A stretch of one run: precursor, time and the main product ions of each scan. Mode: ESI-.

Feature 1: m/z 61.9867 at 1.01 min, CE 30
mz,intensity
61.987,100

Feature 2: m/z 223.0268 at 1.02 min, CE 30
mz,intensity
59.040,1
223.027,100

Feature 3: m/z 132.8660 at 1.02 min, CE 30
mz,intensity
56.433,1
79.217,1
87.276,1
115.002,1
132.866,100

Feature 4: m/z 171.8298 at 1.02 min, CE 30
mz,intensity
134.864,95
136.861,100
171.830,44

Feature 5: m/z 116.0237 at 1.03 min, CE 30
mz,intensity
65.013,43
89.013,59
99.924,22
116.024,100

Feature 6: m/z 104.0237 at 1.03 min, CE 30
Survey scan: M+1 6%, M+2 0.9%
mz,intensity
57.113,80
73.309,79
85.812,90
90.100,100

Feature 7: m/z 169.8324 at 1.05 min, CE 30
mz,intensity
132.866,32
134.864,100
169.832,27

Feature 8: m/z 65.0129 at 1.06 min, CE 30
mz,intensity
62.983,1
65.013,100

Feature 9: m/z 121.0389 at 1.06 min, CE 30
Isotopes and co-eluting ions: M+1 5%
mz,intensity
94.028,92
116.142,25
121.039,100

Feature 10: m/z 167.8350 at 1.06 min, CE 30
mz,intensity
132.866,100
167.835,21

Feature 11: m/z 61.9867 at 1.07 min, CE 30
mz,intensity
61.987,100

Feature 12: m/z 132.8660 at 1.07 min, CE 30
mz,intensity
61.019,1
72.995,1
94.947,1
115.919,1
132.866,100

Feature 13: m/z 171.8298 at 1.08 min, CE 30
mz,intensity
134.864,100
136.861,99
171.830,50

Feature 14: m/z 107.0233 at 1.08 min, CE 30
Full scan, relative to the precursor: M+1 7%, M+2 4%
mz,intensity
54.509,4
65.068,5
65.997,100
67.476,4
70.263,5
71.620,5
91.443,5

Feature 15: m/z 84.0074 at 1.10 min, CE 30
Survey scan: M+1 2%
mz,intensity
62.911,100
64.081,94

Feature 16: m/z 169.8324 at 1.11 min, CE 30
mz,intensity
132.866,33
134.864,100
169.832,26

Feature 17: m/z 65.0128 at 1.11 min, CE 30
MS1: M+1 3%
mz,intensity
53.233,1
65.013,100

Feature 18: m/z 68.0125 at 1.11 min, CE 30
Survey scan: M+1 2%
mz,intensity
50.002,79
68.012,100

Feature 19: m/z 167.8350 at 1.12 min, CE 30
mz,intensity
132.866,100
167.835,19

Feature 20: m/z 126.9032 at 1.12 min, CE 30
mz,intensity
126.875,1
126.903,100
126.925,1

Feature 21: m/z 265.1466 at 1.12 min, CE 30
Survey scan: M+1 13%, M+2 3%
mz,intensity
96.958,40
265.146,100

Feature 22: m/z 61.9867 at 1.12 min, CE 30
mz,intensity
61.987,100

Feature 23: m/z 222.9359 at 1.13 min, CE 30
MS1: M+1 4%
mz,intensity
126.903,100
199.236,5

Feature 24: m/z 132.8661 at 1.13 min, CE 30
mz,intensity
82.517,1
83.423,1
132.866,100

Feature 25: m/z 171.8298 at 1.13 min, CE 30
mz,intensity
134.864,94
136.861,100
171.830,43

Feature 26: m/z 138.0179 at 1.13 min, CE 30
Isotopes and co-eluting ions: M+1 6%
mz,intensity
60.297,3
60.301,3
61.355,3
80.186,3
108.020,32
110.493,3
138.018,100

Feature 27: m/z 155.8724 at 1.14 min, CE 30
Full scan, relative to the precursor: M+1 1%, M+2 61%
mz,intensity
57.974,78
155.873,100

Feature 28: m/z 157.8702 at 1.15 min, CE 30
mz,intensity
57.974,82
99.924,46
115.901,6
131.920,18
157.870,100

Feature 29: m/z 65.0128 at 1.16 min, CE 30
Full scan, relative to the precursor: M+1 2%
mz,intensity
59.928,1
61.079,1
63.079,1
65.013,100

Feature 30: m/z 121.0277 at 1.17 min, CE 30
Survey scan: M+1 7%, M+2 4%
mz,intensity
57.116,1
86.510,1
121.028,100

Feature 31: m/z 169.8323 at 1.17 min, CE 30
mz,intensity
132.866,33
134.864,100
169.832,28

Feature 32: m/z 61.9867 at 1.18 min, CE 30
mz,intensity
61.987,100

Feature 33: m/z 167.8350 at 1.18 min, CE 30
mz,intensity
132.866,100
167.835,22

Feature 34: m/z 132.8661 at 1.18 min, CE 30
mz,intensity
61.968,1
71.012,2
132.866,100

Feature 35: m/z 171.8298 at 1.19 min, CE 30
mz,intensity
134.864,94
136.861,100
171.830,47

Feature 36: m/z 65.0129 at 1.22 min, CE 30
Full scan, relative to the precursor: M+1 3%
mz,intensity
54.917,1
65.013,100

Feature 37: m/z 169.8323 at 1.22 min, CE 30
mz,intensity
132.866,34
134.864,100
169.832,27

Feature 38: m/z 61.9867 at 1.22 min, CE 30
mz,intensity
61.987,100

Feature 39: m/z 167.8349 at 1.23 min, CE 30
mz,intensity
132.866,100
167.835,20

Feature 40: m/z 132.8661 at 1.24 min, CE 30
mz,intensity
51.019,1
117.888,1
132.866,100

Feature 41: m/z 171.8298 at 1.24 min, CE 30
mz,intensity
134.863,100
136.861,98
171.830,48

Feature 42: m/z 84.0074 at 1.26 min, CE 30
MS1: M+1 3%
mz,intensity
51.566,82
84.007,100

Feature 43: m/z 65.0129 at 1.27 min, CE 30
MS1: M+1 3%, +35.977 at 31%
mz,intensity
52.137,1
65.013,100

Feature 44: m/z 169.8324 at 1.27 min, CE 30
mz,intensity
132.866,30
134.864,100
169.832,26

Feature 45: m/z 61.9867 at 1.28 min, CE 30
mz,intensity
61.987,100

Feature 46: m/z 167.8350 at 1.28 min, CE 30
mz,intensity
132.866,100
167.835,20

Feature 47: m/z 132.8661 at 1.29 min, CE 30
mz,intensity
69.747,1
77.449,1
109.208,1
132.866,100

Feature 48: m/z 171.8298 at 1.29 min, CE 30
mz,intensity
134.864,97
136.861,100
171.830,42

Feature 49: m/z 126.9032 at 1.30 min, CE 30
mz,intensity
126.874,1
126.903,100
126.926,1

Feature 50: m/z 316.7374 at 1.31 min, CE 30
mz,intensity
126.903,6
199.087,1
316.737,100

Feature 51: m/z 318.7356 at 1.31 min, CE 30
mz,intensity
79.682,1
126.903,6
318.736,100

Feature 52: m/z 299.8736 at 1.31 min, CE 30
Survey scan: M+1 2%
mz,intensity
126.903,100
254.816,6

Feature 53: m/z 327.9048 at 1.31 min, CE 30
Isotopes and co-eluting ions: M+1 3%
mz,intensity
126.903,100

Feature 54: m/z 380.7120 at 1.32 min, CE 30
mz,intensity
126.903,100
380.712,16

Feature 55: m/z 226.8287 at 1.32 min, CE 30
mz,intensity
99.924,35
226.829,100

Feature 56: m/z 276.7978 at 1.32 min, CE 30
mz,intensity
126.903,81
276.798,100

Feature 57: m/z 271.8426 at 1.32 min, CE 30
mz,intensity
126.903,100
254.816,10
271.843,10

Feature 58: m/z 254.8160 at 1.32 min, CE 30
mz,intensity
126.903,100
254.816,14

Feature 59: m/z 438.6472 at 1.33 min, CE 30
mz,intensity
311.743,100

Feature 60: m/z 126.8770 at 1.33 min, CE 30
mz,intensity
126.873,1
126.903,100
126.926,1

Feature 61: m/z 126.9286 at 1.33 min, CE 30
mz,intensity
126.880,1
126.903,100
126.933,1

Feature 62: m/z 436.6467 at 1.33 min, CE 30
mz,intensity
69.827,5
82.015,5
98.098,5
126.903,100
181.529,5
197.347,5
436.646,63

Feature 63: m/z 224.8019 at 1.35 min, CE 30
mz,intensity
126.903,16
201.026,1
224.802,100

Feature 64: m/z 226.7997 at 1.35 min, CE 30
mz,intensity
99.924,4
126.903,17
176.008,1
226.800,100

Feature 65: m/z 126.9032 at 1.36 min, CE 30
mz,intensity
72.964,1
126.903,100

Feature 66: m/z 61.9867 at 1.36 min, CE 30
mz,intensity
61.987,100

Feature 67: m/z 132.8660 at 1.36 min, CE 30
mz,intensity
54.822,1
56.210,1
132.866,100

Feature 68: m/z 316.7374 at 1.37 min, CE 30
mz,intensity
53.301,3
62.266,3
86.261,3
94.429,3
116.926,4
122.207,4
201.752,5
275.086,4
316.737,100

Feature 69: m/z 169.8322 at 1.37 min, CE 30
mz,intensity
132.866,35
134.864,100
169.833,26

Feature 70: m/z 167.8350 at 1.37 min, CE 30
mz,intensity
132.866,100
167.835,18

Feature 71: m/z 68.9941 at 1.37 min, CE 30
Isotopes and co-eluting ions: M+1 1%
mz,intensity
68.994,100

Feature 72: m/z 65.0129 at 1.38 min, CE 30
mz,intensity
51.108,1
56.394,1
65.013,100

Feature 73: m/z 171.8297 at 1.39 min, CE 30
mz,intensity
99.924,3
134.864,95
136.861,100
171.829,35

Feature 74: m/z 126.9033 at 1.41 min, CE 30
mz,intensity
100.879,1
119.954,1
124.838,1
126.903,100

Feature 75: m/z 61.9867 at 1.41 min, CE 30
mz,intensity
61.987,100

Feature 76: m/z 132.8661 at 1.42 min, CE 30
mz,intensity
50.058,1
94.045,1
115.002,1
132.866,100

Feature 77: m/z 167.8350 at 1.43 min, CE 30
mz,intensity
132.866,100
167.835,20

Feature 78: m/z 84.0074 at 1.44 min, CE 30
mz,intensity
52.384,79
62.749,100

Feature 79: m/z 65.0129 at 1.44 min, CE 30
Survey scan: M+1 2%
mz,intensity
53.035,1
65.013,100

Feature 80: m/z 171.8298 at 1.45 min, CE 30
mz,intensity
99.924,3
134.864,100
136.861,100
171.830,44

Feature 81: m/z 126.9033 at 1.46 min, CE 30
mz,intensity
54.823,1
66.722,2
69.963,1
75.046,2
78.751,2
126.903,100

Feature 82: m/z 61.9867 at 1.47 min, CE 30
mz,intensity
61.987,100

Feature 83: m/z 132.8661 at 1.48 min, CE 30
mz,intensity
52.535,1
85.846,1
115.714,1
132.866,100

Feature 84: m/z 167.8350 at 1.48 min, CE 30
mz,intensity
132.866,100
167.835,20

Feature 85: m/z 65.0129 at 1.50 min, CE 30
mz,intensity
64.005,2
65.013,100

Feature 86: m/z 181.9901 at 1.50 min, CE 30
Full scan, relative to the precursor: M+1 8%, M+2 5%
mz,intensity
181.990,100
182.029,1

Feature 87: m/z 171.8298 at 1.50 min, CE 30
mz,intensity
134.864,92
136.861,100
171.830,43

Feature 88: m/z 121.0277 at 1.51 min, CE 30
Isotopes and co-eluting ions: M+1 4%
mz,intensity
51.480,26
65.945,26
97.496,28
116.889,27
121.028,100

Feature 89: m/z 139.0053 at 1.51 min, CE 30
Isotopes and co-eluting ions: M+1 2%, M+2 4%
mz,intensity
96.958,100
139.005,36

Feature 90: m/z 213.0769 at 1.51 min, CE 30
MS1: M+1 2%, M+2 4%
mz,intensity
63.961,5
64.969,13
141.893,11
142.003,2
147.099,6
149.115,11
169.121,2
177.901,6
203.116,2
213.077,100

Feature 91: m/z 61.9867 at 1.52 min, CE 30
mz,intensity
61.987,100

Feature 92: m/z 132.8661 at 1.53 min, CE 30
mz,intensity
70.746,1
132.866,100

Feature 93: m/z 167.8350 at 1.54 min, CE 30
mz,intensity
132.866,100
167.835,20

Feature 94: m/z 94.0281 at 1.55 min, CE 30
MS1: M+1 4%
mz,intensity
72.897,5
94.028,100

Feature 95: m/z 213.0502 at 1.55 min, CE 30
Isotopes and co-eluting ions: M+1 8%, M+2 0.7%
mz,intensity
63.961,47
64.969,100
76.012,10
92.049,9
93.052,18
142.003,13
147.099,41
149.115,98
197.989,32

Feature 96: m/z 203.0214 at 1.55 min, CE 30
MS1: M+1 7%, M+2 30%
mz,intensity
115.919,100
143.877,78
171.955,72

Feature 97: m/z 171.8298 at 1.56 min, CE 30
mz,intensity
134.864,96
136.861,100
171.830,46

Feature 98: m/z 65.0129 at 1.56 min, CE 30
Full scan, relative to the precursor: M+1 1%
mz,intensity
64.005,1
64.944,2
65.013,100

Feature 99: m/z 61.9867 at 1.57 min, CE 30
mz,intensity
61.987,100

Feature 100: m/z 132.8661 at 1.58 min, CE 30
mz,intensity
55.805,1
60.397,1
70.845,1
84.410,1
132.866,100

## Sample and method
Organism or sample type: Homo sapiens
Instrument: Thermo Q Exactive Plus Orbitrap
Method: HILIC, negative mode
Material: jejunum lumen supernatant
Time: time point 2
Run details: factor: Time point 2
Data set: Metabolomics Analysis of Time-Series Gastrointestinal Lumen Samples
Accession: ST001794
